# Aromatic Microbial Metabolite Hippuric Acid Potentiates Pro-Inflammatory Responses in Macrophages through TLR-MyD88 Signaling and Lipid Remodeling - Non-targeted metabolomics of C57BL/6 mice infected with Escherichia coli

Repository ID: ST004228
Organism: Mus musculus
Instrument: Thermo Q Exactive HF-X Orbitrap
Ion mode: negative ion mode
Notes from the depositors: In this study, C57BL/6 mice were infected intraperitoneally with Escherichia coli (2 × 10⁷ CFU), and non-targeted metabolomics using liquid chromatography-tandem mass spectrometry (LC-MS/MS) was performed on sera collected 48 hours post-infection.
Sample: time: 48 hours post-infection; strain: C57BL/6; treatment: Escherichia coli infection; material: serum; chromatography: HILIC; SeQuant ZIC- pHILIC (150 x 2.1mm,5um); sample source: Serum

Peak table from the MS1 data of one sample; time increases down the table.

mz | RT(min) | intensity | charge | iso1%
128.5725 | 1.74 | 2.8e6 | - | -
141.0921 | 1.74 | 2.4e6 | - | -
283.1915 | 1.74 | 1.3e6 | - | -
437.2589 | 1.74 | 7.0e5 | - | -
606.3432 | 1.74 | 5.4e5 | - | -
113.0608 | 1.74 | 5.1e5 | - | -
379.1411 | 1.74 | 3.1e5 | - | -
203.1290 | 1.74 | 2.6e5 | - | -
250.1940 | 1.74 | 2.3e5 | - | -
244.9085 | 1.74 | 2.3e5 | - | -
125.0971 | 1.74 | 2.1e5 | - | -
481.2366 | 1.76 | 3.8e6 | - | -
480.3102 | 1.76 | 2.7e6 | 1 | 29
128.5740 | 1.76 | 2.3e6 | - | -
333.2074 | 1.76 | 1.4e6 | 1 | 26
507.2521 | 1.76 | 1.1e6 | - | -
128.8233 | 1.76 | 8.6e5 | - | -
171.1027 | 1.76 | 8.0e5 | - | -
155.0714 | 1.76 | 7.2e5 | - | -
128.8248 | 1.76 | 6.8e5 | - | -
508.2597 | 1.76 | 6.1e5 | - | -
241.1083 | 1.76 | 5.2e5 | - | -
534.7832 | 1.76 | 3.5e5 | - | -
450.3313 | 1.76 | 3.4e5 | - | -
536.2793 | 1.76 | 3.4e5 | - | -
278.2252 | 1.76 | 3.3e5 | - | -
213.1134 | 1.76 | 2.8e5 | - | -
610.3733 | 1.76 | 2.4e5 | - | -
115.0764 | 1.77 | 4.2e6 | 1 | 8
112.9856 | 1.77 | 3.6e6 | - | -
478.2946 | 1.77 | 1.3e6 | 1 | 34
508.3414 | 1.77 | 5.4e5 | - | -
331.1917 | 1.77 | 4.7e5 | - | -
87.0088 | 1.77 | 4.5e5 | - | -
199.0977 | 1.77 | 4.4e5 | - | -
146.0908 | 1.77 | 3.5e5 | - | -
486.3439 | 1.77 | 3.4e5 | - | -
163.0401 | 1.77 | 3.1e5 | - | -
356.3539 | 1.77 | 3.0e5 | - | -
146.0925 | 1.77 | 2.8e5 | - | -
108.8143 | 1.77 | 2.6e5 | - | -
109.3191 | 1.77 | 2.6e5 | - | -
65.0415 | 1.77 | 2.6e5 | - | -
152.9958 | 1.79 | 2.1e6 | - | -
566.3258 | 1.79 | 1.5e6 | 1 | 35
300.1817 | 1.79 | 1.1e6 | - | -
436.2834 | 1.79 | 5.2e5 | - | -
203.0926 | 1.79 | 5.1e5 | - | -
271.1919 | 1.79 | 4.3e5 | - | -
237.1863 | 1.79 | 2.9e5 | - | -
109.3181 | 1.79 | 2.4e5 | - | -
259.1190 | 1.79 | 2.3e5 | - | -
65.0420 | 1.79 | 2.2e5 | - | -
197.0820 | 1.79 | 2.1e5 | - | -
457.2367 | 1.81 | 3.5e6 | 1 | 22
492.3103 | 1.81 | 3.4e6 | 1 | 26
461.2687 | 1.81 | 2.8e6 | 1 | 16
496.2826 | 1.81 | 1.8e6 | 1 | 21
520.3415 | 1.81 | 1.6e6 | 1 | 37
542.3259 | 1.81 | 1.5e6 | 1 | 42
482.2397 | 1.81 | 1.0e6 | - | -
125.0009 | 1.81 | 8.2e5 | - | -
462.2715 | 1.81 | 7.0e5 | - | -
496.3320 | 1.81 | 6.1e5 | - | -
447.2887 | 1.81 | 5.9e5 | - | -
151.0165 | 1.81 | 5.7e5 | - | -
494.2657 | 1.81 | 5.6e5 | - | -
305.1430 | 1.81 | 5.6e5 | - | -
178.5811 | 1.81 | 5.3e5 | - | -
135.0921 | 1.81 | 4.7e5 | - | -
504.3102 | 1.81 | 4.5e5 | - | -
568.3628 | 1.81 | 4.4e5 | - | -
566.3466 | 1.81 | 4.1e5 | - | -
491.2981 | 1.81 | 3.7e5 | - | -
105.0377 | 1.81 | 3.6e5 | - | -
173.1013 | 1.81 | 3.4e5 | - | -
217.1082 | 1.81 | 3.4e5 | - | -
238.1087 | 1.81 | 2.7e5 | - | -
562.3152 | 1.81 | 2.6e5 | - | -
301.2024 | 1.81 | 2.6e5 | - | -
583.3336 | 1.81 | 2.5e5 | - | -
199.0766 | 1.81 | 2.3e5 | - | -
273.1349 | 1.81 | 2.2e5 | - | -
318.2159 | 1.81 | 2.1e5 | - | -
78.9590 | 1.83 | 3.2e6 | - | -
345.2074 | 1.83 | 2.4e6 | 1 | 29
180.0194 | 1.83 | 2.2e6 | - | -
365.2335 | 1.83 | 1.7e6 | 1 | 25
483.2525 | 1.83 | 1.4e6 | - | -
570.3420 | 1.83 | 1.2e6 | 1 | 26
602.3109 | 1.83 | 1.1e6 | 1 | 44
419.2573 | 1.83 | 1.0e6 | 1 | 32
423.2523 | 1.83 | 6.7e5 | - | -
492.2505 | 1.83 | 6.1e5 | - | -
540.3312 | 1.83 | 5.9e5 | - | -
377.2700 | 1.83 | 5.3e5 | - | -
455.2206 | 1.83 | 4.9e5 | - | -
213.0155 | 1.83 | 4.4e5 | - | -
267.1241 | 1.83 | 4.1e5 | - | -
540.3104 | 1.83 | 4.1e5 | - | -
491.2424 | 1.83 | 3.2e5 | - | -
460.3291 | 1.83 | 3.1e5 | - | -
443.2576 | 1.83 | 3.0e5 | - | -
108.3103 | 1.83 | 2.7e5 | - | -
164.0717 | 1.83 | 2.6e5 | - | -
163.0166 | 1.83 | 2.4e5 | - | -
598.3741 | 1.83 | 2.1e5 | - | -
468.2498 | 1.85 | 2.9e6 | 1 | 32
488.2788 | 1.85 | 2.6e6 | 1 | 29
152.9958 | 1.85 | 2.1e6 | - | -
163.1129 | 1.85 | 1.1e6 | - | -
202.1086 | 1.85 | 9.8e5 | - | -
484.2598 | 1.85 | 7.3e5 | - | -
303.1274 | 1.85 | 7.3e5 | - | -
550.3158 | 1.85 | 6.5e5 | - | -
170.0823 | 1.85 | 6.4e5 | - | -
139.0846 | 1.85 | 5.3e5 | - | -
188.9863 | 1.85 | 3.9e5 | - | -
358.1696 | 1.85 | 3.9e5 | - | -
564.3317 | 1.85 | 3.6e5 | - | -
165.0193 | 1.85 | 2.7e5 | - | -
449.2678 | 1.85 | 2.5e5 | - | -
139.3353 | 1.85 | 2.3e5 | - | -
183.0663 | 1.87 | 2.1e6 | - | -
236.0930 | 1.87 | 1.3e6 | - | -
490.2944 | 1.87 | 1.2e6 | - | -
500.2694 | 1.87 | 8.0e5 | 1 | 26
405.2651 | 1.87 | 7.2e5 | - | -
139.0830 | 1.87 | 5.8e5 | - | -
140.0843 | 1.87 | 5.7e5 | - | -
542.3466 | 1.87 | 5.2e5 | - | -
264.6363 | 1.87 | 4.8e5 | - | -
137.0009 | 1.87 | 4.5e5 | - | -
102.3102 | 1.87 | 3.9e5 | - | -
102.3112 | 1.87 | 3.8e5 | - | -
135.9709 | 1.87 | 3.7e5 | - | -
145.0830 | 1.87 | 3.6e5 | - | -
145.0852 | 1.87 | 3.0e5 | - | -
117.0193 | 1.87 | 2.8e5 | - | -
578.3111 | 1.89 | 4.6e5 | - | -
149.0608 | 1.89 | 4.5e5 | - | -
431.2200 | 1.89 | 3.8e5 | - | -
166.0512 | 1.89 | 2.1e5 | - | -
78.9590 | 1.91 | 3.0e6 | - | -
128.0842 | 1.91 | 2.4e6 | - | -
165.0557 | 1.91 | 1.5e6 | - | -
407.2210 | 1.91 | 1.2e6 | 1 | 22
420.9867 | 1.91 | 6.6e5 | - | -
309.1709 | 1.91 | 5.7e5 | - | -
134.0843 | 1.91 | 5.2e5 | - | -
269.1761 | 1.91 | 5.1e5 | - | -
279.1607 | 1.91 | 4.6e5 | - | -
349.2386 | 1.91 | 4.1e5 | - | -
250.1088 | 1.91 | 3.6e5 | - | -
538.3156 | 1.91 | 3.0e5 | - | -
85.0659 | 1.92 | 2.2e6 | - | -
554.3111 | 1.92 | 1.7e6 | 1 | 27
135.0451 | 1.92 | 1.7e6 | - | -
530.2797 | 1.92 | 9.0e5 | - | -
139.0764 | 1.92 | 6.8e5 | - | -
183.0333 | 1.92 | 6.3e5 | - | -
528.2951 | 1.92 | 5.3e5 | - | -
381.2050 | 1.92 | 3.6e5 | - | -
181.0273 | 1.92 | 3.2e5 | - | -
173.1184 | 1.92 | 3.0e5 | - | -
249.1499 | 1.92 | 2.4e5 | - | -
98.9668 | 1.92 | 2.4e5 | - | -
237.1246 | 1.94 | 4.2e6 | 1 | 12
158.0822 | 1.94 | 3.2e6 | - | -
477.7392 | 1.94 | 3.0e6 | 2 | 58
335.2231 | 1.94 | 1.9e6 | - | -
533.0213 | 1.94 | 1.2e6 | - | -
127.0763 | 1.94 | 7.7e5 | - | -
154.0874 | 1.94 | 7.5e5 | - | -
464.3018 | 1.94 | 6.1e5 | - | -
347.2231 | 1.94 | 5.9e5 | - | -
281.2588 | 1.94 | 5.2e5 | - | -
146.0248 | 1.94 | 4.5e5 | - | -
171.0663 | 1.94 | 4.4e5 | - | -
184.0692 | 1.94 | 4.2e5 | - | -
122.0328 | 1.94 | 2.6e5 | - | -
415.1979 | 1.94 | 2.5e5 | - | -
255.1605 | 1.96 | 3.6e6 | - | -
393.2653 | 1.96 | 2.0e6 | - | -
85.0295 | 1.96 | 1.5e6 | - | -
156.0667 | 1.96 | 1.4e6 | - | -
211.0977 | 1.96 | 1.3e6 | - | -
201.1133 | 1.96 | 8.2e5 | - | -
159.0663 | 1.96 | 8.1e5 | - | -
173.0456 | 1.96 | 7.6e5 | - | -
143.0713 | 1.96 | 6.3e5 | - | -
129.0193 | 1.96 | 5.5e5 | - | -
178.0332 | 1.96 | 5.1e5 | - | -
425.2312 | 1.96 | 4.9e5 | - | -
194.0494 | 1.96 | 4.8e5 | - | -
465.3058 | 1.96 | 4.0e5 | - | -
239.0927 | 1.96 | 3.7e5 | - | -
97.0659 | 1.96 | 3.5e5 | - | -
216.1243 | 1.96 | 3.2e5 | - | -
201.0770 | 1.96 | 3.2e5 | - | -
